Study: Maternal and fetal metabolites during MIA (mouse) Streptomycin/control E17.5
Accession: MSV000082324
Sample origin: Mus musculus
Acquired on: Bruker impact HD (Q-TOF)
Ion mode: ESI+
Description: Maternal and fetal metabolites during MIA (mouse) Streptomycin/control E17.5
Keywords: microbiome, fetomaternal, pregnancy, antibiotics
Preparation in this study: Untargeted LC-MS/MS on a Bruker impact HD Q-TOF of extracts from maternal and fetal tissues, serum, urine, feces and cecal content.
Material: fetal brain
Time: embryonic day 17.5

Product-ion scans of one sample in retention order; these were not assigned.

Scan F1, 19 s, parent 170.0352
Strong (above 25% of base peak): 170.0351
Weak (below 25%): 124.0868 125.0809 134.0648 151.0454 152.0259

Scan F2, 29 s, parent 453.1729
Strong (above 25% of base peak): 132.1021 322.0800
Weak (below 25%): 84.0943 86.0966 102.0490 130.0166 130.0484 132.0808 133.1060 137.0443 142.0540 148.0623 166.0492 174.0452 180.0306 194.0437 212.0571 222.0435 240.0500 258.0617 276.0719 286.0608 304.0689 321.8734 323.0838 324.0862 327.0860 395.9828

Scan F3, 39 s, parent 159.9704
Strong (above 25% of base peak): 141.9594 159.9691
Weak (below 25%): 97.9633 98.9750 113.9637 115.9802 118.9395 126.0471 128.0756 131.9738 134.0215 135.9438 146.9471

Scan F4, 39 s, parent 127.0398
Strong (above 25% of base peak): 84.9590 127.0380
Weak (below 25%): 99.0448 108.0122 109.0414 113.0258 115.0254 116.0003

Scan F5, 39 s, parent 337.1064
Strong (above 25% of base peak): 337.1018
Weak (below 25%): 152.0580 158.9753 169.9191 197.1341 207.0347 208.0198 215.0913 222.0301 226.9594 246.0501 258.0620 263.0369 263.1824 280.0019 283.1158 291.8267 294.0963 330.1812

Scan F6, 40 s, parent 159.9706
Strong (above 25% of base peak): 97.9692 141.9596 159.9725
Weak (below 25%): 84.0439 90.9423 98.9679 108.9950 113.9584 114.9728 120.9389 127.0173 128.9346 131.9767 132.9808 142.0920 142.9612 146.9629

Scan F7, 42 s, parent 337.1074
Strong (above 25% of base peak): 337.1073
Weak (below 25%): 121.0852 137.0476 166.0867 176.9704 177.0402 191.0012 200.9455 250.2365 256.9395 287.1310 291.9848 306.9299 332.9889 335.1661 335.2255

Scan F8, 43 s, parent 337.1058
Strong (above 25% of base peak): 337.1081
Weak (below 25%): 123.1152 161.0967 162.0671 176.0384 210.8937 235.1187 258.8861 262.9501 293.9868 307.9835 308.8996 312.9768 314.8874 314.9592 319.2786 320.0223 325.8708 335.1565

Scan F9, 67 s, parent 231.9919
Strong (above 25% of base peak): 85.0282 131.9722 144.9603 162.9692 190.9706 192.9781 194.9855 208.9723
Weak (below 25%): 100.9703 116.9618 134.9724 149.0073 162.8110 163.0423 163.1602 180.9840 185.9833 189.9386 209.1257 217.9457 218.9649 221.0590 224.1250 230.1418

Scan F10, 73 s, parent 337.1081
Strong (above 25% of base peak): 337.1048
Weak (below 25%): 127.0494 163.9682 178.9897 202.8979 207.0374 212.8654 234.9828 244.9475 248.0459 252.9525 267.9405 300.0011 308.1230 308.8780 312.9171 319.0688 335.1291 335.1892

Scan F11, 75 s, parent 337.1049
Strong (above 25% of base peak): 337.1099
Weak (below 25%): 102.0558 123.0515 156.0289 158.9681 170.9114 198.9791 222.9687 225.0294 225.9718 249.0302 251.0206 261.0055 265.0975 266.9821 287.9798 288.9948 289.9475 290.0064 291.9697 293.0039 295.0930 311.1870 324.8518 331.1740 332.9277

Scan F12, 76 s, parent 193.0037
Strong (above 25% of base peak): 174.9958 193.0019
Weak (below 25%): 118.9453 135.0422 136.9568 144.9990 146.9944 147.0236 151.0379 153.1071 164.9483 165.0067 166.9875 170.0701 182.9943

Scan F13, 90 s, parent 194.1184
Strong (above 25% of base peak): 135.0451 194.1219
Weak (below 25%): 120.0344 136.0673 137.0563 138.9579 146.9712 146.9919 153.0229 159.0102 164.0957 164.9887 165.0039 166.0079 178.9754 182.9614 188.9285 190.9854

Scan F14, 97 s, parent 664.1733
Strong (above 25% of base peak): 437.1522 566.1957 664.1753
Weak (below 25%): 130.0523 175.0554 177.0347 184.0980 209.0063 231.0477 259.1141 261.1280 293.0989 308.0817 335.0925 357.0894 359.1135 383.1668 438.1603 454.1358 472.0411 503.1722 535.1243 548.1877 549.1881 566.0848 567.1930 568.1929 661.6094

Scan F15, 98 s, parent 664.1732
Strong (above 25% of base peak): 437.1518 566.1940 664.1730
Weak (below 25%): 177.0431 183.1122 187.1455 188.0708 205.0929 231.0450 245.0085 252.0697 255.0495 259.1055 293.0992 306.0776 308.0744 419.1472 444.7146 456.7076 491.1674 535.1295 563.5598 567.1913 639.3414 660.8510 661.3658 661.6081 661.8235

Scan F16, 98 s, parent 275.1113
Strong (above 25% of base peak): 275.1124
Weak (below 25%): 84.0446 85.0257 86.0964 88.0386 123.0792 125.1093 126.8934 130.0521 142.0199 142.0353 143.9533 146.0285 153.1030 154.9160 179.9745 193.0730 211.0388 211.1505 214.0500 239.0894 242.1054 244.1665 246.0756 252.0644 253.1025 256.1001 257.1086

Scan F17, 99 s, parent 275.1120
Strong (above 25% of base peak): 275.1119
Weak (below 25%): 76.0358 84.0397 86.0863 118.0886 130.0880 148.0492 169.0889 172.1268 185.1287 189.0100 192.0657 194.1054 204.1282 208.9894 209.1353 215.1370 222.0802 240.0597 243.0806 244.1127 245.0906 252.0989 252.1559 256.8301 257.0815 259.1151 273.1723

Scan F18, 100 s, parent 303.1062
Strong (above 25% of base peak): 136.0643 137.0650 303.1070
Weak (below 25%): 84.0783 86.0429 86.0949 120.0810 147.0815 147.1172 148.0422 155.0440 165.0390 186.0846 186.1123 189.0866 189.1195 201.1005 205.0891 206.1038 220.1224 222.1120 223.0524 237.1343 241.1312 266.1534 298.9525 301.0915 301.1367

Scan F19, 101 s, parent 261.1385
Strong (above 25% of base peak): 261.1346
Weak (below 25%): 84.0447 84.0796 86.0998 101.0613 130.0520 130.0964 132.1043 133.0817 138.0146 143.1184 159.0933 175.1210 191.0185 197.1283 198.1094 208.1181 208.9761 212.9821 218.1495 224.1432 225.1917 231.9328 238.0616 244.1201 245.1198 247.8682

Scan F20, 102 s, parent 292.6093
Strong (above 25% of base peak): 75.0114 84.0446 86.0931 95.0515 118.0349 130.0499 131.0188 131.0508 149.0750 175.1315 196.0596 219.0652 228.0813 237.1119 257.2013 258.1600 271.7549 274.0758 283.0465 286.1041 286.1762
Weak (below 25%): 137.0491 170.1016 181.0604 182.0860 203.1600 209.0079 291.0934

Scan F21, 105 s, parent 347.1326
Strong (above 25% of base peak): 347.1323
Weak (below 25%): 84.0444 84.0788 86.0972 120.0807 126.0954 129.1044 130.0496 131.0556 132.9943 135.0586 136.0609 142.0330 142.1149 143.0928 150.0704 158.9074 170.0864 173.0811 175.1155 177.0336 227.1341 284.0903 322.8109 328.1800 331.1365 341.7864 345.1903

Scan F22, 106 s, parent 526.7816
Strong (above 25% of base peak): 84.0470 129.1035 187.1449 216.1013 461.2278 522.2798 522.5339 522.6756 523.8083 526.7831
Weak (below 25%): 102.0566 104.0485 129.0661 155.0829 210.0970 235.1148 244.1299 284.1799 321.6998 430.2147 453.7430 454.2396 460.7256 475.2126 521.8915 522.4777 522.7728 524.7726

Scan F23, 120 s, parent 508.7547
Strong (above 25% of base peak): 159.0928 508.7552
Weak (below 25%): 84.0435 84.0798 86.0947 99.1262 129.1038 130.0662 132.0829 136.0745 143.0767 157.0993 160.0969 170.0613 187.0923 208.1071 210.1292 213.0827 225.1407 226.0995 226.1237 246.0168 254.1291 271.1431 344.1291 500.2381 506.5167 507.0179

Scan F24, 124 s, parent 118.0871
Strong (above 25% of base peak): 118.0863
Weak (below 25%): 114.9673

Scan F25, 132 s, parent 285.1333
Strong (above 25% of base peak): 285.1337
Weak (below 25%): 76.0216 92.0503 123.0402 126.9865 127.0773 130.0540 136.0915 137.1324 139.9753 143.0722 149.1311 153.0614 170.1157 179.0955 197.0784 206.1184 212.0981 222.1779 228.0924 238.1535 241.1112 242.1163 261.0394 263.0538 266.1791 277.0730 279.0531

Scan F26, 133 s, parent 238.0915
Strong (above 25% of base peak): 134.0993 238.0914
Weak (below 25%): 84.9594 88.0390 108.0728 131.0723 145.0879 146.0865 146.9759 150.0468 152.1168 159.0646 165.0070 175.1122 179.1000 181.1138 192.0826 193.0880 195.0225 195.1401 201.0970 202.9984 206.0818 209.0393

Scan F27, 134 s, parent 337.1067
Strong (above 25% of base peak): 337.1043
Weak (below 25%): 133.1000 135.0804 143.0011 143.0694 166.0888 172.1326 186.9964 188.0679 196.0179 214.1004 218.0761 218.1898 219.1517 227.0322 255.9866 269.0631 270.0106 273.0688 290.1388 295.0340 312.8753 319.1312 331.2175 334.6968 335.0596 335.1505 335.2102

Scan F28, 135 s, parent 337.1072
Strong (above 25% of base peak): 81.0710 123.0564 128.9869 153.0799 162.9942 175.1024 184.0740 189.9540 191.1608 197.0267 204.0886 212.0776 235.9411 243.0541 257.9663 263.1041 265.0613 273.1369 274.1463 278.1162 278.9705 291.0397 303.1880 309.0550 324.1517

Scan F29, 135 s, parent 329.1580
Strong (above 25% of base peak): 329.1577
Weak (below 25%): 84.0773 102.0577 109.0643 133.0682 139.8887 149.0984 154.1331 164.9877 197.0370 197.0955 203.1527 212.0848 234.0400 244.9078 249.1299 256.0034 266.1584 275.0081 275.0904 286.1538 291.0472 300.0820 303.9539 308.0919 313.1671 318.6693 327.0806

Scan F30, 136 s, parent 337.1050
Strong (above 25% of base peak): 337.1081
Weak (below 25%): 133.0653 135.0809 163.0077 184.0759 184.1167 190.0622 190.1167 197.1336 200.9737 202.0532 209.0282 212.1994 227.0444 252.1314 253.0743 257.0140 261.0197 263.1887 284.9876 291.0739 291.1479 297.0801 299.1629 304.1454 307.1208 317.1592 335.1398

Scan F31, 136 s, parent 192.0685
Strong (above 25% of base peak): 146.0592 192.0657
Weak (below 25%): 100.9888 132.0494 133.0650 135.0455 146.1474 147.0582 148.1380 151.0769 163.9783 164.0709 165.0042 165.0696 167.9577 169.0639 174.0476 180.9824 183.0494

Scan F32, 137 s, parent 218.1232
Strong (above 25% of base peak): 218.1226
Weak (below 25%): 109.0868 114.1356 115.1261 118.9203 118.9339 120.0091 120.8617 123.1096 130.0928 144.0553 149.0414 155.0896 156.0919 159.1192 163.0260 172.1145 190.0435 191.0156 201.0916 202.0845 202.1174 212.9728

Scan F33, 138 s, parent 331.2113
Strong (above 25% of base peak): 331.2113
Weak (below 25%): 105.0339 109.1013 127.1162 136.0624 149.0249 149.0551 155.0878 164.1095 167.1082 184.0641 197.0187 216.9423 219.1397 234.9922 239.0841 246.9263 265.0570 266.8907 286.1486 287.1526 296.0865 298.0547 312.1971 329.1665 329.1993 329.2352 329.2733

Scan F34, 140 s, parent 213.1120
Strong (above 25% of base peak): 213.1082
Weak (below 25%): 89.0564 110.0837 125.9927 130.0861 143.9974 166.1008 176.9871 179.1575 188.9515 194.1919 195.1223 196.1328 197.0719 198.1275

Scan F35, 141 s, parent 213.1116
Strong (above 25% of base peak): 213.1109
Weak (below 25%): 84.9648 97.0678 125.0146 125.9926 134.0261 139.0767 143.0020 149.9413 153.0904 162.0075 166.0936 168.0734 177.1161 181.0560 184.9908 185.0931 190.0697 190.9837 195.1204 201.0920 207.0204

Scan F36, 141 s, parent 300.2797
Strong (above 25% of base peak): 300.2787
Weak (below 25%): 98.0996 140.1422 143.0163 151.1094 156.0838 157.1275 158.0538 171.1300 215.0853 217.9639 219.9929 220.0972 234.9966 235.9694 238.9778 246.0932 256.0222 259.0972 261.1799 263.1258 264.2402 266.9746 276.1971 281.0663 282.1765 285.2571 292.1860

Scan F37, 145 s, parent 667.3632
Strong (above 25% of base peak): 129.1035 131.0815 189.1261 201.1242 226.1207 240.1355 317.1881 426.2342 516.3138 633.8317 667.3667
Weak (below 25%): 102.0550 104.0528 132.1039 185.1343 187.1434 226.0986 252.1397 300.1444 412.2259 445.2781 497.2708 563.2941 598.3184 623.3362 633.3323 641.7372 661.6934

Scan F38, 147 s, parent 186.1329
Strong (above 25% of base peak): 163.1174 181.1247 186.1352
Weak (below 25%): 75.0258 88.0786 93.0393 109.1045 127.0957 128.9453 134.8416 135.0902 139.0798 145.1063 145.9258 157.9874 164.0106 164.0614 164.1200 165.1480 167.0191 173.1353 183.0912 184.0531

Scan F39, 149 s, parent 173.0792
Strong (above 25% of base peak): 150.0165 173.0795
Weak (below 25%): 95.0863 122.9722 145.9950 150.9467 166.0798 167.0238 167.9536

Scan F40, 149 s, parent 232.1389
Strong (above 25% of base peak): 215.1108 232.1383
Weak (below 25%): 87.0252 109.0988 115.9891 128.1469 135.9735 154.0546 172.9463 175.0426 179.9741 186.1311 188.9797 209.0274 213.0918 215.0829 216.1125 219.0619

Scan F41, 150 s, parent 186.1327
Strong (above 25% of base peak): 75.0272 163.1164 186.1341
Weak (below 25%): 76.0274 84.9591 125.9836 131.9742 134.0091 145.1053 149.0138 158.1461 161.9447 163.0030 164.0612 164.1166 179.9861 181.1222 181.9525 181.9778 183.0086 184.0836

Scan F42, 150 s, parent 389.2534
Strong (above 25% of base peak): 389.2519
Weak (below 25%): 110.9709 139.0347 147.0658 149.0143 165.9879 170.9857 171.1241 176.1479 187.0570 211.0564 217.1425 219.1742 227.2144 253.0863 262.9003 275.2079 281.9225 283.1379 291.1056 309.1082 313.0291 327.0764 342.1571 343.2404 371.0285 377.8123 387.2444

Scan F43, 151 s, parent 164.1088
Strong (above 25% of base peak): 94.0655 164.1077
Weak (below 25%): 105.0453 119.0851 144.9919 146.0903 149.0632

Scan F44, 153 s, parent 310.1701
Strong (above 25% of base peak): 138.0227 198.0435 310.1698
Weak (below 25%): 120.0106 139.0276 140.0189 180.0293 199.0448 200.0352

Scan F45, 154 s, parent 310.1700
Strong (above 25% of base peak): 138.0221 198.0430 310.1665
Weak (below 25%): 84.0812 118.0677 120.0163 130.0545 135.0103 139.0238 140.0226 148.1172 156.0710 163.9899 181.0325 188.9942 194.0995 198.0116 199.0302 200.0409 205.0451 214.1826 231.0092 235.1943 264.9510 270.2419 279.1370 288.2030 307.0922

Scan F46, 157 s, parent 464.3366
Strong (above 25% of base peak): 129.1038 464.3364
Weak (below 25%): 84.0806 130.0868 147.1145 156.1213 164.0603 173.1359 186.1246 187.1290 194.1967 211.2081 240.1690 244.1568 293.6971 331.1945 342.2138 356.0902 356.2350 359.2323 362.2388 363.2392 379.1563 441.0916 443.2728 455.3393 461.5655 462.2264

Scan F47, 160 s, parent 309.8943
Strong (above 25% of base peak): 84.0811 129.1033 309.8942
Weak (below 25%): 81.0700 85.0830 85.1027 86.0976 95.0858 115.0540 130.0864 130.1042 141.1021 147.1153 169.0966 186.1256 197.1617 199.1166 211.2077 216.1362 225.1386 234.1490 239.8280 240.1593 240.2353 253.2043 268.2287 275.2089 302.2099

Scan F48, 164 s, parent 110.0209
Strong (above 25% of base peak): 82.0083 85.9997 87.0042 96.0094 97.0081 99.0129 99.9471

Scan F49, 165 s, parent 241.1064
Strong (above 25% of base peak): 241.1063
Weak (below 25%): 95.0882 114.0749 119.0922 125.0569 141.0739 167.9079 175.0320 177.0083 185.0044 195.1021 196.1757 223.1533 237.0228 237.1299

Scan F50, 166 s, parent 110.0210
Strong (above 25% of base peak): 87.0013 96.0084
Weak (below 25%): 95.0061 105.0151

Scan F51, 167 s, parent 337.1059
Strong (above 25% of base peak): 337.1054
Weak (below 25%): 81.0645 83.0867 84.0827 113.0779 121.1042 129.0001 138.9683 151.1102 152.0563 165.0029 179.0919 198.9819 205.0631 209.1017 223.0482 226.1172 234.9799 235.0675 242.9849 246.9781 256.2325 295.1114 311.0447 316.9978 329.1952 335.1914 335.2391
